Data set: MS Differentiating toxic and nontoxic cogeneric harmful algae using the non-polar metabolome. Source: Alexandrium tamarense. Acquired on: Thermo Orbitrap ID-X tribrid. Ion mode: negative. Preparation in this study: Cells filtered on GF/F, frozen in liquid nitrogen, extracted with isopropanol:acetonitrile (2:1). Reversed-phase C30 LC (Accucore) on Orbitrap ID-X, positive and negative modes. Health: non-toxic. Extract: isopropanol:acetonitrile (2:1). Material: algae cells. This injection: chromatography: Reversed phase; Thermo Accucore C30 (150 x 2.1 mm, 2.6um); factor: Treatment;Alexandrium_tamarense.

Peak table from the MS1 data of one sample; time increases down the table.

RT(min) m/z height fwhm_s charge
6.81 959.740 1.4e5 3 -
6.81 481.463 9.3e4 12 -
6.81 944.741 7.7e4 3 -
6.83 803.677 2.1e5 4 1
6.83 955.740 1.4e5 3 -
6.83 1161.739 1.4e5 3 1
6.83 1261.737 1.2e5 4 1
6.83 595.022 8.3e4 76 -
6.83 431.016 8.2e4 6 -
6.83 1157.752 2.7e5 3 1
6.83 1723.305 1.3e5 3 -
6.83 1066.658 9.2e4 2 -
6.83 531.011 8.7e4 13 -
6.83 925.571 8.4e4 4 1
6.84 684.547 4.9e5 3 -
6.84 1011.571 4.3e5 3 1
6.84 953.529 3.2e5 2 -
6.84 983.539 2.7e5 3 -
6.84 1020.608 2.6e5 3 1
6.84 231.932 2.4e5 6 -
6.84 1056.773 2.1e5 3 1
6.84 1005.756 1.7e5 3 -
6.84 969.524 1.5e5 3 1
6.84 1266.068 9.2e4 2 1
6.84 523.511 9.2e4 16 -
6.84 453.432 8.8e4 7 -
6.84 641.536 8.3e4 3 -
6.84 463.023 8.1e4 31 -
6.85 1093.719 2.1e5 4 1
6.85 1349.826 1.8e5 2 1
6.85 1095.665 1.5e5 3 1
6.85 495.479 1.0e5 12 -
6.85 717.713 8.5e4 4 -
6.85 399.009 8.0e4 11 -
6.85 1101.655 7.9e4 11 1
6.86 1183.768 4.6e5 3 1
6.86 1617.405 3.7e5 3 1
6.86 1119.734 1.2e5 3 1
6.87 293.176 3.0e5 37 -
6.87 607.578 2.6e5 4 1
6.87 917.652 1.3e5 3 1
6.87 1129.760 1.2e5 5 1
6.88 1222.858 1.5e5 3 1
6.90 1006.757 2.1e5 3 1
6.90 978.754 1.1e5 3 -
6.90 1203.809 1.1e5 3 1
6.90 509.495 8.8e4 23 -
6.90 754.657 8.7e4 4 -
6.91 1106.789 2.6e5 4 1
6.91 905.724 9.5e4 3 1
6.91 1103.778 9.4e4 4 1
6.92 853.693 4.5e5 5 1
6.92 1210.858 3.7e5 4 1
6.92 1145.750 1.1e5 4 1
6.92 1089.482 7.8e4 4 -
6.93 1065.654 1.4e5 4 1
6.93 728.641 1.2e5 4 1
6.93 173.435 9.2e4 17 -
6.93 351.008 8.7e4 14 -
6.94 1692.425 2.6e5 3 1
6.94 1205.825 1.8e5 3 1
6.94 1229.824 9.2e4 3 -
6.94 316.948 7.9e4 7 -
6.95 1222.909 1.4e5 3 1
6.95 159.975 1.1e5 3 -
6.95 1304.860 1.0e5 3 1
6.95 593.082 7.7e4 7 -
6.95 1073.836 2.1e5 4 1
6.95 1691.424 1.4e5 3 -
6.95 593.042 7.8e4 37 -
6.97 248.961 1.7e5 6 -
6.97 955.740 8.1e4 3 1
6.97 368.999 8.0e4 23 -
6.98 952.708 9.9e4 3 1
6.99 1135.768 1.8e5 3 1
6.99 1262.940 8.3e4 3 1
6.99 1751.060 8.0e4 3 1
7.00 499.021 7.9e4 42 -
7.01 1767.443 3.2e5 3 1
7.01 1040.791 2.4e5 3 1
7.01 1134.794 2.3e5 3 1
7.01 1087.852 2.0e5 3 1
7.01 1559.882 1.5e5 3 1
7.01 1765.443 1.2e5 3 -
7.01 1765.952 1.1e5 46 2
7.02 768.446 2.7e5 3 2
7.02 944.736 9.0e4 4 1
7.03 1189.737 8.9e4 4 1
7.04 1121.750 4.1e5 4 1
7.04 665.620 1.6e5 3 -
7.04 748.403 1.1e5 3 -
7.05 945.683 2.3e5 4 1
7.06 1147.765 2.9e5 4 1
7.06 1696.152 1.1e5 4 1
7.06 431.014 7.6e4 14 -
7.07 1105.793 1.3e5 4 1
7.07 644.575 1.3e5 3 -
7.07 1273.812 3.1e5 4 1
7.07 1085.752 1.4e5 3 1
7.07 629.024 8.1e4 23 -
7.08 1054.807 2.4e5 4 1
7.08 1231.840 1.6e5 3 1
7.08 1839.462 1.5e5 3 1
7.08 1111.768 9.9e4 3 -
7.09 831.636 4.4e5 4 1
7.09 958.751 1.9e5 4 1
7.09 1148.810 1.8e5 4 1
7.09 1031.745 8.4e4 3 -
7.10 1596.119 2.5e5 3 1
7.11 1034.788 4.8e5 4 1
7.11 956.720 8.9e4 6 -
7.12 781.562 1.7e5 3 -
7.12 712.578 1.7e5 3 -
7.12 1137.784 7.8e4 4 1
7.13 609.594 2.7e5 3 1
7.13 933.756 1.7e5 4 1
7.13 933.683 8.8e4 3 1
7.13 401.005 8.1e4 26 -
7.13 405.071 7.9e4 18 -
7.14 345.104 2.8e5 23 -
7.14 1060.804 1.1e5 3 1
7.15 248.961 3.7e5 20 -
7.15 373.010 1.8e5 36 -
7.15 1162.826 1.4e5 4 1
7.15 1913.481 1.3e5 3 1
7.16 1037.780 1.3e5 4 1
7.16 180.973 8.2e4 7 -
7.21 1457.944 1.6e5 3 1
7.21 1068.822 1.3e5 4 1
7.22 158.975 4.0e5 5 -
7.22 1988.500 1.2e5 3 1
7.24 732.446 2.7e5 3 2
7.24 958.751 1.3e5 3 1
7.25 1280.757 1.4e5 3 1
7.25 1487.883 1.3e5 4 1
7.26 1279.754 9.4e4 4 -
7.28 1692.139 9.9e4 3 1
7.28 1386.944 9.0e4 6 1
7.28 679.021 7.7e4 41 -
7.29 1082.838 1.1e5 4 1
7.30 1113.784 1.1e5 4 1
7.30 696.651 9.2e4 3 -
7.31 1433.943 1.2e5 4 1
7.32 1139.799 1.1e5 4 1
7.32 368.999 8.2e4 22 -
7.33 1383.928 3.2e5 4 1
7.33 1265.846 1.1e5 4 1
7.34 1371.055 1.4e5 4 1
7.34 1080.823 9.9e4 4 1
7.35 1062.820 1.6e5 4 1
7.36 337.029 1.0e5 12 -
7.37 601.029 1.0e5 21 -
7.37 351.008 9.4e4 10 -
7.38 452.923 1.1e5 6 -
7.38 593.082 9.7e4 12 -
7.39 1435.959 8.2e4 4 1
7.39 351.008 7.7e4 2 -
7.40 316.948 1.3e5 19 -
7.40 384.935 1.3e5 6 -
7.40 247.000 7.6e4 39 -
7.45 1637.968 9.3e4 6 1
7.46 1569.980 3.9e5 6 1
7.46 773.495 1.4e5 4 2
7.46 956.720 8.3e4 3 -
7.47 231.932 8.6e4 7 -
7.48 1453.932 4.8e5 4 1
7.48 1588.086 1.3e5 5 1
7.49 1411.960 2.2e5 4 1
7.50 1521.919 1.4e5 4 1
7.53 1635.167 1.4e5 5 1
7.54 950.433 2.2e5 4 1
7.55 1488.054 1.2e5 3 1
7.56 1514.070 1.4e5 4 1
7.56 218.989 8.4e4 33 -
7.56 1567.980 8.0e4 5 1
7.59 1649.183 1.1e5 4 1
7.59 1592.993 1.5e5 4 1
7.62 401.005 8.0e4 14 -
7.64 1716.169 8.3e4 4 1
7.65 1435.993 2.5e5 4 1
7.67 452.923 1.1e5 9 -
7.70 1466.974 8.8e4 40 -
7.71 1616.116 2.1e5 4 1
7.71 1763.026 9.3e4 3 1
7.71 1607.009 7.9e4 4 1
7.72 1207.754 1.3e5 5 1
7.72 1669.024 8.4e4 4 1
7.72 1413.975 1.3e5 4 1
7.75 995.736 8.0e4 3 1
7.78 1516.085 1.6e5 4 1
7.78 1313.944 1.3e5 5 1
7.78 1479.149 9.3e4 6 1
7.78 1448.004 8.5e4 4 1
7.80 1542.101 2.0e5 4 1
7.81 1595.008 2.9e5 5 1
7.82 1621.024 3.9e5 5 1
7.85 368.999 8.1e4 11 -
7.85 401.005 7.6e4 28 -
7.86 1630.153 2.3e5 4 1
7.86 452.923 1.4e5 7 -
7.86 300.992 1.1e5 163 -
7.86 978.464 1.1e5 3 -
7.86 520.911 1.1e5 5 -
7.86 451.039 1.0e5 125 -
7.86 383.014 8.0e4 9 -
7.89 1703.075 3.0e5 5 1
7.94 356.998 7.8e4 3 -
7.95 1644.170 3.3e5 4 1
7.95 747.609 1.1e5 3 -
7.98 748.616 1.0e5 4 -
7.99 597.017 8.5e4 169 -
8.02 1687.080 2.2e5 4 1
8.02 158.975 1.5e5 17 -
8.05 351.008 7.9e4 15 -
8.06 1456.029 9.5e4 4 1
8.06 356.998 7.6e4 9 -
8.08 306.919 7.8e4 13 -
8.10 520.911 1.7e5 10 -
8.11 588.897 1.0e5 6 -
8.11 442.894 8.8e4 6 -
8.12 452.923 3.4e5 10 -
8.12 384.935 2.9e5 17 -
8.12 351.008 8.7e4 8 -
8.13 341.145 1.1e5 92 -
8.15 1470.044 7.7e4 5 1
8.16 174.956 1.1e5 31 -
8.16 368.999 8.5e4 27 -
8.21 1671.049 3.3e5 4 1
8.21 1582.084 9.3e4 4 1
8.22 1693.031 8.8e4 4 1
8.24 683.032 7.8e4 247 -
8.25 533.043 9.0e4 137 -
8.26 469.030 1.4e5 195 -
8.26 437.043 8.8e4 7 -
8.28 345.104 2.7e5 16 -
8.28 180.973 2.6e5 7 -
8.28 257.052 1.9e5 6 -
8.28 923.735 8.2e4 3 1
8.29 397.889 8.5e4 25 -
8.30 479.091 1.1e5 7 -
8.36 218.989 9.3e4 42 -
8.36 194.989 8.0e4 60 -
8.37 515.016 9.7e4 154 -
8.37 401.005 7.8e4 16 -
8.37 578.868 9.8e4 8 -
8.38 370.994 8.6e4 139 -
8.39 523.002 8.3e4 129 -
8.40 656.885 1.1e5 8 -
8.41 351.008 8.2e4 6 -
8.41 383.014 8.1e4 4 -
8.42 226.995 1.0e5 67 -
8.43 385.010 1.1e5 20 -
8.43 529.031 8.5e4 32 -
8.44 435.007 9.2e4 154 -
8.46 565.047 9.2e4 79 -
8.49 401.005 7.9e4 13 -
8.50 1610.115 9.6e4 4 1
8.50 943.761 3.7e5 6 1
8.51 1265.983 1.2e5 203 -
8.51 368.999 7.9e4 5 -
8.51 733.029 7.6e4 23 -
8.58 487.020 1.5e5 202 -
8.58 262.995 7.6e4 18 -
8.59 250.995 1.1e5 90 -
8.60 1624.131 1.9e5 5 1
8.60 665.042 7.9e4 81 -
8.67 273.017 1.0e5 51 -
8.67 547.022 9.5e4 142 -
8.67 555.007 8.7e4 61 -
8.68 351.008 8.9e4 9 -
8.68 661.030 7.7e4 154 -
8.70 308.998 1.4e5 119 -
8.70 401.005 8.4e4 3 -
8.71 1034.527 1.5e5 4 1
8.71 326.988 8.4e4 147 -
8.73 430.996 7.7e4 89 -
8.74 368.999 9.4e4 9 -
8.76 588.897 3.2e5 20 -
8.81 520.911 3.9e5 46 1
8.81 844.595 9.8e4 3 -
8.83 656.885 1.6e5 18 -
8.83 724.873 1.0e5 18 -
8.85 351.008 7.8e4 13 -
8.86 423.007 1.5e5 162 -
8.86 374.906 1.4e5 62 -
8.86 204.989 1.3e5 82 -
8.86 473.005 1.2e5 160 -
8.86 679.057 8.2e4 8 -
8.88 1337.869 1.1e5 4 1
8.88 320.998 9.1e4 89 -
8.91 844.595 1.5e5 4 -
8.91 378.918 7.6e4 16 -
8.92 316.948 4.6e5 43 -
8.92 306.919 1.2e5 26 -
8.92 238.932 1.0e5 17 -
8.95 442.894 1.8e5 44 -
8.96 510.882 1.8e5 43 -
8.96 351.008 8.2e4 9 -
8.98 656.885 2.0e5 22 -
9.00 646.856 1.1e5 21 -
9.02 844.594 4.6e5 2 1
9.02 383.014 8.8e4 22 -
9.03 408.991 8.5e4 41 -
9.03 356.998 8.1e4 7 -
9.04 415.001 1.0e5 47 -
9.05 551.033 8.8e4 33 -
9.06 365.004 8.0e4 15 -
9.07 276.992 1.2e5 45 -
9.11 259.002 1.5e5 104 -
9.11 356.998 7.8e4 5 -
9.12 724.872 1.2e5 19 -
9.12 433.012 1.1e5 161 -
9.12 401.005 9.1e4 35 -
9.13 368.999 9.3e4 45 -
9.13 792.860 8.6e4 18 -
9.14 579.027 9.8e4 157 -
9.15 218.989 1.0e5 65 -
9.15 369.035 8.6e4 16 -
9.16 405.017 1.7e5 165 -
9.16 578.868 1.5e5 24 -
9.16 358.994 1.4e5 152 -
9.16 1062.559 1.2e5 5 1
9.17 351.008 7.7e4 6 -
9.18 158.975 2.1e5 27 -
9.18 455.014 1.7e5 165 -
9.20 714.844 9.7e4 18 -
9.26 549.018 8.2e4 131 -
9.27 437.023 1.4e5 145 -
9.27 350.988 9.5e4 177 -
9.32 587.013 9.5e4 172 -
9.33 351.008 8.7e4 9 -
9.37 383.014 7.8e4 6 -
9.40 619.020 1.1e5 63 -
9.40 283.001 9.1e4 19 -
9.40 565.011 8.9e4 110 -
9.40 643.039 7.9e4 79 -
9.41 537.018 1.2e5 141 -
9.41 519.027 1.1e5 75 -
9.41 351.008 8.4e4 9 -
9.41 563.032 7.7e4 33 -
9.41 613.029 8.1e4 42 -
9.42 401.005 9.6e4 3 -
9.43 268.986 1.0e5 99 -
9.43 315.007 8.1e4 40 -
9.43 581.022 8.0e4 44 -
9.44 569.022 1.0e5 163 -
9.44 615.045 8.1e4 116 -
9.47 505.011 1.3e5 158 -
9.47 467.014 9.6e4 129 -
9.47 501.036 9.6e4 117 -
9.47 479.034 8.1e4 31 -
9.47 715.039 8.0e4 108 -
9.47 280.983 7.9e4 9 -
9.48 391.001 1.6e5 160 -
9.48 332.998 1.0e5 176 -
9.49 367.019 7.9e4 76 -
9.49 615.008 7.9e4 25 -
9.49 173.435 7.7e4 68 -
9.50 483.009 1.0e5 47 -
9.50 318.982 8.5e4 126 -
9.50 495.009 7.9e4 55 -
9.51 233.005 9.0e4 51 -
9.51 497.025 8.7e4 28 -
9.57 401.005 8.3e4 8 -
9.61 449.023 8.3e4 100 -
9.61 368.999 7.8e4 8 -
9.61 194.989 7.7e4 34 -
9.62 429.017 8.2e4 11 -
9.63 376.985 8.5e4 120 -
9.64 551.037 1.0e5 18 -
9.64 451.002 8.9e4 56 -
9.64 483.046 8.4e4 30 -
9.66 242.987 9.8e4 27 -
9.66 401.005 8.0e4 12 -
9.67 353.004 1.1e5 26 -
9.67 269.002 8.4e4 11 -
9.67 338.988 8.1e4 29 -
9.67 417.017 8.9e4 153 -
9.67 348.992 8.5e4 26 -
9.67 693.036 8.0e4 123 -
9.67 501.000 7.9e4 33 -
9.69 593.082 1.3e5 28 -
9.69 447.028 8.9e4 116 -
9.71 651.026 7.7e4 34 -
9.76 440.998 9.9e4 45 -
9.76 351.008 9.5e4 9 -
9.77 485.005 7.9e4 48 -
9.80 583.038 1.1e5 157 -
9.80 465.018 1.0e5 157 -
9.80 561.036 9.2e4 70 -
9.80 675.046 8.0e4 144 -
9.80 697.048 7.7e4 101 -
9.81 533.006 7.7e4 51 -
9.89 368.999 9.6e4 30 -
9.89 631.040 8.5e4 146 -
9.90 633.036 9.3e4 64 -
9.92 351.008 7.8e4 7 -
9.93 238.995 8.0e4 21 -
9.99 661.068 8.6e4 61 -
10.36 238.932 1.0e5 101 -
